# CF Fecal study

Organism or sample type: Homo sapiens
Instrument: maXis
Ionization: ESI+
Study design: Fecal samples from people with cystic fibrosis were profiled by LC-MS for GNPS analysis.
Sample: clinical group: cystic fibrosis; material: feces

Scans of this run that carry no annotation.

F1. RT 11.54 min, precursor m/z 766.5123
165.0907=100, 293.1380=83
766.5121=73, 144.0767=73
177.1115=64, 166.0913=58
133.0859=56, 188.1030=47
249.1107=33, 149.0959=31
265.1059=26, 555.4035=25
221.1348=21, 250.1167=17
184.0709=16, 113.0576=16
556.4051=15, 173.0957=14
294.1396=13, 99.0419=12
179.1071=12, 657.3744=11
298.1406=10, 163.1103=10
546.2933=10, 146.0942=10
175.0967=10, 757.9973=10
273.1092=9, 411.3609=9
355.2905=9, 204.1501=9
247.0955=9, 320.1559=9
186.1213=8, 309.1920=8

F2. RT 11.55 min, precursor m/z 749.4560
749.4565=100, 746.9777=33
747.4778=27, 165.0907=13
144.0763=7, 166.0897=6
293.1382=6, 149.0947=5
177.1105=4, 249.1098=4
221.1380=3, 184.0740=3
99.0430=3, 738.4622=3
221.1126=3, 555.4066=3
133.0869=3, 265.1066=2
511.3810=2, 294.1379=2
188.1035=2, 745.4961=2
738.9680=2, 210.1136=2
273.1116=1, 191.1049=1
163.1110=1, 247.0949=1
143.0658=1, 739.9568=1
250.1220=1, 683.3914=1
747.5988=1, 283.1719=1
203.1055=1, 556.4075=1

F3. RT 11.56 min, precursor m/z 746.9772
746.9769=100, 165.0912=30
744.5029=23, 133.0854=21
293.1381=16, 177.1118=15
166.0907=15, 745.0004=14
149.0970=13, 249.1116=13
144.0760=13, 738.4655=7
184.0734=7, 265.1034=7
188.1021=6, 247.0927=6
555.4011=5, 738.9634=5
735.9845=4, 221.1363=4
155.1005=4, 210.1160=4
146.0973=4, 167.1049=3
117.0903=3, 113.0584=3
254.1431=3, 412.2922=3
337.2481=3, 283.1684=3
191.1029=3, 511.3770=3
178.1138=3, 556.4023=3
287.1458=3

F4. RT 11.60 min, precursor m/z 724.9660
724.9669=100, 165.0910=37
722.9869=24, 722.4876=21
133.0852=18, 293.1384=17
144.0761=15, 149.0958=14
249.1112=14, 177.1110=13
166.0905=11, 716.4522=7
265.1060=6, 221.1385=5
555.4033=5, 188.1026=5
502.2651=5, 716.9492=5
294.1425=4, 713.9712=4
714.4695=4, 99.0440=4
701.3885=4, 265.1643=3
247.0953=3, 145.0478=3
717.4515=2, 499.7895=2
257.0961=2, 273.1108=2
155.0987=2, 178.1156=2
714.9793=2, 113.0587=2
157.0838=2, 613.3423=2

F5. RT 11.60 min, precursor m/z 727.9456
727.9454=100, 725.4662=56
724.9645=46, 725.9673=19
165.0904=18, 144.0772=12
293.1384=11, 166.0906=10
133.0859=9, 716.9505=7
149.0956=6, 249.1116=6
188.1022=5, 177.1107=5
99.0434=5, 265.1058=5
716.4513=4, 555.4049=4
210.1182=3, 167.0942=3
502.2721=3, 221.1360=3
276.1605=3, 699.3729=2
511.3796=2, 701.3901=2
657.3638=2, 221.1136=2
613.3425=2, 273.1114=2
109.1004=2, 294.1409=2
113.0603=2, 247.0956=2
724.8762=2, 161.0939=2

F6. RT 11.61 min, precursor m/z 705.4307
705.4285=100, 702.9530=47
703.4517=42, 165.0908=30
177.1119=24, 293.1390=18
133.0849=12, 144.0746=9
166.0899=9, 247.0936=8
511.3762=8, 184.0711=7
188.1026=7, 249.1122=7
221.1365=6, 149.0950=6
556.4024=5, 512.3824=5
191.1052=5, 694.9386=5
99.0431=5, 232.1269=5
359.2934=5, 699.3804=4
557.4149=4, 145.0502=4
219.1243=4, 233.1054=4
298.1703=4, 320.1555=4
331.2926=4, 703.5768=4
265.1036=4, 694.4365=4
480.7531=3, 193.1213=3

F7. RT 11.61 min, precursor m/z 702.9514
702.9524=100, 165.0910=49
149.0967=49, 249.1108=46
293.1390=33, 700.9737=31
700.4764=31, 133.0846=26
166.0921=24, 144.0772=23
177.1126=19, 511.3758=17
221.1397=17, 694.4373=15
694.9412=14, 175.0971=12
283.1713=11, 699.3815=10
191.1072=10, 99.0428=10
309.1886=10, 265.1627=9
555.4066=9, 188.1020=9
613.3352=9, 491.2868=9
311.1443=9, 259.1140=8
243.1525=8, 294.1400=8
205.0871=8, 250.1173=8
573.2870=8, 141.0544=8
163.1094=8, 692.4613=8

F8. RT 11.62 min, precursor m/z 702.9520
702.9512=100, 165.0909=52
133.0846=52, 144.0769=36
249.1117=33, 149.0959=31
700.9767=29, 700.4725=26
293.1378=26, 166.0905=25
177.1121=24, 221.1364=12
99.0455=11, 145.0494=10
692.9602=8, 691.9623=8
694.9377=8, 555.4030=8
210.1182=8, 294.1391=8
511.3771=7, 188.0997=7
694.4415=7, 699.3715=7
265.1660=7, 701.3959=6
232.1276=6, 153.0888=6
254.1389=6, 613.3424=5
480.2571=5, 295.6943=5
265.1066=5, 512.3830=5
411.3762=5, 113.0598=5

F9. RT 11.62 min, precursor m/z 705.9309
705.9308=100, 702.9522=61
703.4518=57, 703.9551=32
165.0905=30, 166.0907=15
133.0871=14, 144.0765=14
249.1138=14, 149.0954=12
177.1106=11, 293.1380=11
694.4400=11, 188.1020=8
247.0970=8, 265.1052=7
221.1373=7, 254.1433=7
556.4040=6, 695.4370=6
105.0677=5, 163.1115=5
555.4050=5, 99.0433=5
701.3832=5, 179.1041=5
480.2492=5, 294.1415=5
511.3774=5, 210.1198=4
480.7537=4, 702.5618=4
298.1669=4, 322.1643=4
165.1633=4, 555.4460=4

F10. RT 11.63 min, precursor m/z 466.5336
466.5328=100, 466.3148=5
465.4295=5

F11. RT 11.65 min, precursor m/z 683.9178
683.9177=100, 680.9421=39
681.4393=31, 681.9383=21
144.0754=17, 165.0901=16
133.0850=13, 149.0971=13
293.1379=11, 249.1093=10
188.1000=10, 355.2621=10
672.4287=9, 99.0432=9
511.3752=8, 672.9239=8
177.1115=8, 458.2443=8
512.3838=8, 673.4186=7
166.0888=7, 655.3500=7
454.2918=6, 232.1316=5
555.4017=5, 254.1359=5
613.3442=5, 221.1342=5
161.0923=5, 458.7639=5
294.1423=4, 657.3732=4
682.1230=4, 163.1111=4
250.1142=4, 373.2763=4

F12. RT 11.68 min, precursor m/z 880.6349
556.5299=100, 538.5193=51
557.5338=33, 539.5226=24
284.2935=20, 266.2831=16
272.2577=11, 558.5353=8
540.5242=6, 520.5054=6
285.2987=5, 267.2876=4
880.6386=4, 718.5853=3
273.2635=3, 719.5895=3
302.3042=3, 449.3577=3
521.5154=3

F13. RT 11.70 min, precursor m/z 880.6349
556.5297=100, 538.5182=47
557.5319=32, 539.5204=23
449.3596=16, 284.2944=16
450.3627=14, 272.2578=10
558.5339=9, 266.2840=8
520.5058=7, 451.3684=4
880.6367=4, 285.2961=4
540.5236=3, 719.5859=3
718.5788=3, 273.2585=2
521.5058=2

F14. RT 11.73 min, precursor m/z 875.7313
449.3606=100, 450.3613=45
556.5315=16, 538.5217=13
284.2953=7, 451.3632=6
266.2868=4, 452.3716=4
167.1053=3, 305.2502=3
149.0946=2, 306.2487=2
872.6711=2, 539.5126=2

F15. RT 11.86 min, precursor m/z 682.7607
682.7628=100, 149.0956=68
144.0769=46, 166.0903=42
133.0858=38, 177.1112=35
681.1046=33, 249.1102=29
680.7742=27, 513.3942=26
188.1019=24, 293.1381=24
99.0440=20, 557.4200=16
221.1397=14, 163.1097=14
232.1289=12, 221.1160=12
677.0788=12, 514.3995=11
675.4289=11, 165.0911=11
210.1172=10, 102.0669=10
613.3455=9, 419.2275=9
294.1408=9, 247.0965=9
670.3743=9, 558.4271=9
676.7525=9, 675.7720=8
243.1232=8, 145.0492=8
266.1660=8, 653.3227=7

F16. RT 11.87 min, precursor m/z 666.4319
149.0956=100, 133.0863=75
666.4333=60, 177.1116=52
144.0770=52, 513.3932=47
249.1119=46, 293.1382=43
188.1028=33, 166.0899=33
557.4180=23, 221.1381=23
232.1287=22, 660.7583=22
662.0756=21, 165.0883=21
662.4084=20, 662.7424=18
210.1165=15, 124.0800=15
660.4247=14, 661.4230=14
99.0432=14, 518.2866=13
250.1117=13, 664.4505=13
558.4272=12, 664.7815=11
254.1405=11, 276.1561=11
514.4019=11, 653.3190=11
663.0840=11, 571.9808=11

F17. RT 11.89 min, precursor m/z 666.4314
149.0951=100, 144.0764=64
666.4318=64, 133.0859=61
177.1112=51, 249.1118=48
166.0890=45, 293.1382=44
513.3939=36, 99.0436=25
254.1407=21, 557.4183=21
188.1020=20, 514.3964=19
146.0636=19, 210.1159=19
662.4067=18, 221.1364=18
664.4489=17, 232.1290=17
662.7406=17, 124.0803=15
113.0584=14, 664.7794=14
163.1099=14, 660.4149=12
604.3350=11, 662.0743=11
569.3121=11, 191.1061=11
660.7555=10, 134.0898=10

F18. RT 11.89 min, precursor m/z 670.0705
668.0836=100, 667.7493=98
670.0698=84, 668.4190=57
149.0954=49, 144.0772=28
133.0856=25, 293.1371=22
166.0902=21, 666.4343=21
513.3916=20, 177.1113=19
249.1110=19, 210.1157=16
662.7413=13, 662.4099=13
662.0731=12, 188.1028=12
557.4195=11, 514.3976=9
221.1171=8, 666.7601=8
626.8491=8, 667.0988=8
99.0430=8, 221.1391=8
254.1435=7, 309.1667=7
323.8439=6, 336.8685=6
613.3350=6, 648.3603=6
280.1526=6, 626.3430=6
353.1998=5, 375.2009=5

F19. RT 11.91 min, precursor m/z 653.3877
653.3878=100, 149.0909=44
144.0717=35, 651.3997=31
651.7325=29, 293.1286=27
249.1045=25, 133.0816=24
513.3754=24, 177.1063=22
166.0841=18, 188.0961=15
646.0630=15, 647.7123=14
648.0470=13, 99.0405=12
647.3764=11, 557.4052=11
514.3779=11, 221.1291=10
647.3346=10, 645.7270=9
556.9616=9, 232.1215=9
210.1086=9, 163.1069=8
648.3777=8, 124.0771=8
309.1591=7, 648.3344=7
254.1320=7, 625.8192=6
569.2962=6, 557.2976=6
626.3233=6, 336.8576=6

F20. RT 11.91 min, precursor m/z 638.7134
638.7114=100, 149.0909=56
249.1041=44, 513.3756=39
293.1281=36, 177.1063=36
144.0715=31, 133.0805=30
636.7265=25, 637.0602=24
557.4003=17, 166.0842=15
632.7020=15, 631.0473=14
221.1301=14, 514.3798=14
625.3228=14, 188.0980=13
544.2749=13, 633.3695=12
210.1083=12, 488.5726=12
543.9326=11, 633.0345=11
232.1222=10, 146.0603=10
631.3831=10, 294.1294=10
254.1343=9, 99.0402=9
603.3000=8, 582.3012=8
250.1059=8, 625.8156=8
626.3299=8, 309.1624=8

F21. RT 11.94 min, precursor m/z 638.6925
638.6917=100, 149.0861=51
513.3597=39, 293.1197=37
249.0955=34, 636.7090=30
144.0675=30, 177.1000=27
632.6840=25, 166.0781=24
133.0773=23, 633.0171=22
557.3813=22, 637.0432=21
146.0560=19, 188.0909=16
631.3663=15, 543.9195=14
625.2969=13, 221.1230=13
309.1515=13, 631.0294=12
254.1253=12, 633.3503=12
232.1144=12, 210.1033=12
488.5629=11, 542.2665=11
633.6801=10, 165.0779=10
625.8011=10, 294.1218=10
99.0368=10, 544.2526=10
514.3624=9

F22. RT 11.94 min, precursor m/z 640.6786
638.6926=100, 640.6772=92
638.3588=67, 149.0858=53
639.0249=38, 166.0781=28
293.1181=28, 144.0663=26
513.3581=26, 249.0949=26
188.0906=20, 177.0996=20
133.0769=19, 625.3008=18
279.7993=14, 633.0156=14
625.8036=13, 514.3615=12
632.6830=12, 221.1246=11
626.3032=11, 232.1156=10
604.7988=9, 633.3552=9
557.3876=9, 99.0383=9
488.5603=9, 309.1536=9
294.1255=8, 323.8234=8
210.1011=8, 353.1740=8
544.2595=8, 488.8880=8
542.9459=8, 247.0822=7

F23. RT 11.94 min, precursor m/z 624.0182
149.0858=100, 624.0167=78
144.0678=68, 293.1183=68
249.0943=67, 133.0767=67
513.3594=57, 621.9915=50
166.0785=48, 177.0998=46
529.2457=35, 146.0564=34
618.0098=32, 514.3625=29
618.3427=28, 603.2914=27
622.3672=26, 188.0912=24
557.3833=22, 232.1121=20
163.1011=18, 165.0784=18
210.1020=18, 323.8234=18
254.1226=17, 247.0777=17
265.1493=16, 99.0367=16
294.1237=16, 581.2819=15
582.2835=15, 131.0602=15
353.1727=14, 603.7917=13
616.3575=13, 279.7981=13

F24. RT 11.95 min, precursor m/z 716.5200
264.2521=100, 252.2517=32
698.5095=26, 536.4693=18
265.2549=16, 699.5149=12
282.2597=11, 537.4733=9
518.4590=9, 414.2732=7
266.2624=5, 700.5173=5
283.2661=4, 272.2415=4
253.2556=4, 520.4726=4
415.2779=3, 201.1495=3
135.1081=3, 519.4625=2
506.4657=2, 554.4765=2
536.5343=2

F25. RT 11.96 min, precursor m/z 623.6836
149.0868=100, 623.6837=85
177.1002=78, 249.0963=77
293.1187=59, 133.0778=59
621.9900=56, 513.3614=45
166.0799=40, 603.7907=34
188.0917=31, 618.3458=29
144.0678=27, 232.1155=26
557.3831=26, 603.2834=25
529.2534=24, 165.0812=23
618.0088=23, 294.1215=23
265.1450=21, 375.1730=21
113.0518=20, 514.3646=20
146.0554=19, 163.1004=17
618.6746=17, 604.2969=17
323.8250=17, 167.1010=16
367.8428=16, 124.0687=15
529.5840=15, 474.2142=15
221.1221=14, 210.1009=14

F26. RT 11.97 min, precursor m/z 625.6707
625.6707=100, 623.6797=44
624.0171=35, 513.3582=32
249.0955=30, 149.0870=29
144.0672=24, 177.1001=23
133.0772=19, 293.1196=17
618.0059=16, 557.3868=16
514.3606=15, 473.8745=13
210.0995=11, 166.0781=11
603.2918=10, 529.5799=10
529.2497=10, 604.7949=10
146.0566=10, 618.3439=9
188.0918=9, 323.8221=9
622.9842=9, 617.0348=8
383.1956=8, 254.1251=8
298.1525=8, 221.1193=7
232.1107=7, 113.0513=7
134.0787=7, 604.2875=7
430.3490=7

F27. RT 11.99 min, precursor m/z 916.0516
133.0809=100, 557.4040=91
149.0902=79, 177.1073=78
144.0722=66, 166.0839=62
513.3779=51, 916.0532=48
101.0663=33, 914.0078=31
913.0103=31, 175.0911=28
188.0961=28, 913.0630=27
558.4041=26, 124.0779=23
914.0739=22, 700.3621=22
913.5878=21, 249.1025=20
514.3804=20, 559.4057=19
279.2033=19, 279.1126=18
247.0888=18, 293.1293=18
273.1006=17, 883.0351=17
221.1315=16, 145.0432=16
309.1758=16, 601.4324=16
882.5089=15, 883.5077=14
117.0857=14, 178.1101=13

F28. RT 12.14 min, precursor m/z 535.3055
236.2373=100, 516.4794=72
284.2934=45, 517.4791=24
254.2478=19, 237.2422=18
224.2395=9, 282.2751=7
520.5358=7, 221.1319=7
285.2989=7, 498.4666=7
499.4761=7

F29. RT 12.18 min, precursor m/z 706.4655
149.0956=100, 513.3931=87
703.9575=77, 133.0855=74
557.4189=67, 704.4605=63
177.1111=44, 265.1639=39
293.1379=33, 221.1373=31
491.2773=30, 514.3955=30
249.1109=29, 704.9612=27
243.1509=26, 287.1769=25
309.1896=18, 558.4221=18
99.0439=17, 124.0798=17
491.7782=16, 102.0671=16
155.0992=13, 163.1119=13
199.1237=12, 144.0770=10
146.0926=10, 247.0966=10
279.1220=9, 309.6900=9
397.2419=9, 150.0989=8
331.2033=8, 145.0487=8
353.2161=8, 695.9480=8

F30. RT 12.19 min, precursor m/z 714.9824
149.0963=100, 513.3950=93
557.4212=71, 133.0858=60
502.2690=53, 714.9819=45
177.1119=41, 293.1384=39
249.1120=38, 144.0765=28
499.7917=27, 514.3970=26
558.4233=22, 254.1419=21
502.7708=20, 500.2927=19
166.0890=18, 276.1557=17
99.0439=15, 163.1111=13
221.1371=13, 298.1678=12
701.3931=12, 210.1161=11
320.1817=11, 188.1030=11
294.1402=10, 124.0801=10
232.1296=9, 150.0997=9
265.1639=9, 247.0956=8
326.1633=8, 295.6917=7
145.0491=7, 515.3995=6

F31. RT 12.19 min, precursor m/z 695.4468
149.0960=100, 513.3942=97
695.4471=60, 133.0856=46
480.2563=45, 557.4203=44
177.1111=40, 249.1117=34
293.1382=33, 144.0765=32
514.3984=31, 276.1543=26
166.0889=24, 480.7559=23
254.1430=22, 558.4233=22
477.7770=21, 232.1296=21
99.0435=20, 221.1368=17
692.9666=16, 693.4671=16
298.1679=15, 150.0993=13
163.1111=13, 478.2791=13
210.1164=12, 188.1027=12
320.1808=11, 657.3653=11
559.4237=10, 250.1156=9
165.0906=9, 295.6922=8
294.1421=8, 481.2612=8

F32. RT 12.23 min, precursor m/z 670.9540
513.3931=100, 149.0959=100
293.1385=57, 557.4188=49
133.0856=45, 249.1118=44
458.2417=41, 177.1117=35
514.3968=31, 254.1422=24
276.1558=21, 144.0765=21
298.1669=21, 670.9562=19
232.1291=18, 247.0960=17
188.1033=16, 99.0444=16
458.7425=15, 455.7647=14
221.1369=14, 320.1804=14
657.3659=13, 166.0894=13
558.4216=13, 613.3389=11
294.1408=11, 210.1165=10
150.0993=9, 145.0490=9
163.1125=9, 265.1641=8
655.3506=8, 467.2468=7
457.2348=7, 295.6902=7

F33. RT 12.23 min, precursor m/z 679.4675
149.0959=100, 679.4683=65
249.1124=55, 133.0859=47
293.1371=44, 673.4320=44
513.3933=43, 177.1116=39
144.0767=35, 673.9325=33
166.0894=30, 557.4194=26
221.1386=20, 670.9549=16
99.0433=15, 458.2418=15
247.0963=15, 671.4584=14
674.4326=11, 514.3946=11
150.0989=11, 163.1111=10
221.1179=10, 655.3491=9
657.3642=9, 671.9568=9
613.3397=8, 276.1541=8
188.1025=8, 250.1152=7
558.4222=7, 113.0596=7
155.0982=7, 569.3137=7
294.1402=7, 458.7458=6

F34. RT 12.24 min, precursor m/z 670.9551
149.0963=100, 513.3939=96
293.1378=50, 133.0855=50
249.1117=48, 458.2428=43
557.4194=42, 177.1117=35
144.0767=31, 514.3952=28
276.1549=27, 455.7634=24
254.1432=22, 163.1115=20
670.9527=18, 232.1290=18
99.0437=16, 221.1371=14
558.4227=14, 458.7422=13
298.1681=13, 456.2660=13
210.1157=11, 188.1028=11
247.0961=11, 166.0899=11
657.3633=10, 294.1414=10
320.1808=10, 102.0666=9
150.0991=9, 250.1140=8
165.0898=8, 540.2802=8
655.3500=7, 421.1848=6

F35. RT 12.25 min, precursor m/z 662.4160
662.4136=100, 659.9342=25
660.4360=24, 149.0957=12
513.3931=7, 651.4193=6
293.1383=5, 651.9221=5
133.0858=5, 177.1116=4
249.1116=4, 557.4185=3
144.0770=3, 514.3953=3
221.1370=3, 436.2291=3
655.3511=2, 652.4219=2
166.0902=2, 265.1630=2
99.0440=2, 611.3254=2
558.4222=2, 294.1407=1
188.1025=1, 254.1411=1
657.3649=1, 613.3369=1
243.1512=1, 247.0970=1
436.7294=1, 113.0591=1
569.3116=1, 163.1115=1
652.9232=1, 276.1559=1

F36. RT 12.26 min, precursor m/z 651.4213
513.3945=100, 149.0961=85
293.1385=59, 249.1111=48
557.4198=45, 133.0856=43
514.3967=41, 436.2294=40
177.1119=35, 144.0769=33
254.1428=31, 298.1690=26
210.1162=22, 651.4196=22
276.1559=21, 99.0439=20
613.3417=20, 232.1289=18
558.4261=18, 436.7297=16
166.0893=15, 435.2227=15
433.7509=14, 320.1834=13
649.4491=12, 434.2516=12
188.1038=12, 569.3154=12
221.1377=11, 611.3228=10
298.6717=10, 145.0497=9
518.2682=9, 150.0992=9
163.1116=9, 515.3998=9

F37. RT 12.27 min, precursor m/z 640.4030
640.4008=100, 638.4229=22
637.9218=19, 149.0961=14
513.3954=11, 249.1122=7
293.1394=6, 629.9084=6
629.4069=5, 133.0849=5
177.1117=5, 144.0769=4
557.4221=4, 514.3966=3
221.1385=3, 265.1644=3
414.2176=3, 558.4249=3
611.3260=3, 166.0909=3
630.4092=3, 243.1529=2
276.1555=2, 199.1246=2
124.0801=2, 99.0437=2
150.0990=2, 567.2982=2
165.0905=2, 294.1423=2
163.1114=2, 496.2556=2
613.3401=1, 569.3174=1
414.7190=1, 254.1436=1

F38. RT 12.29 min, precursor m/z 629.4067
149.0953=100, 513.3947=91
293.1379=55, 249.1123=55
276.1553=44, 133.0864=36
514.3954=34, 557.4190=32
177.1117=32, 232.1280=29
99.0431=22, 210.1165=21
188.1022=21, 414.2150=19
320.1821=19, 294.1433=18
629.4088=17, 496.2556=17
611.3262=16, 254.1425=16
165.0896=16, 144.0775=16
221.1350=15, 150.0984=15
558.4240=15, 166.0913=15
613.3384=13, 113.0584=13
414.7163=11, 163.1111=10
250.1135=10, 134.0872=10
413.2108=9, 567.3020=9
247.0936=9, 421.1855=9

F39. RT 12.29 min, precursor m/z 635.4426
149.0962=100, 629.4069=51
133.0856=40, 249.1116=35
513.3929=35, 293.1381=32
144.0768=28, 629.9071=27
177.1117=25, 611.3270=19
557.4202=15, 635.4424=15
99.0434=14, 276.1552=14
414.2154=13, 630.4082=12
166.0892=12, 626.9304=11
627.4292=11, 188.1033=10
414.7177=10, 514.3970=10
496.2590=9, 613.3404=9
567.2968=9, 232.1298=8
254.1423=8, 413.2071=8
221.1335=7, 150.0991=7
113.0590=7, 612.3273=7
163.1107=7, 320.1814=7
569.3165=6, 247.0965=6

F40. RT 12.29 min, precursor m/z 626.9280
149.0957=100, 513.3942=84
293.1380=81, 249.1108=60
133.0863=57, 514.3992=46
276.1555=33, 232.1286=27
254.1411=26, 177.1117=26
414.2184=22, 188.1019=21
144.0786=20, 557.4180=19
166.0900=18, 165.0909=18
611.3217=17, 294.1416=16
558.4236=15, 150.0986=15
210.1170=15, 247.0965=14
99.0439=14, 113.0594=14
411.7361=13, 413.2091=12
221.1348=12, 320.1830=12
146.0640=11, 163.1113=11
282.1382=11, 423.2156=11
613.3374=11, 124.0790=10
265.1665=10, 145.0477=10
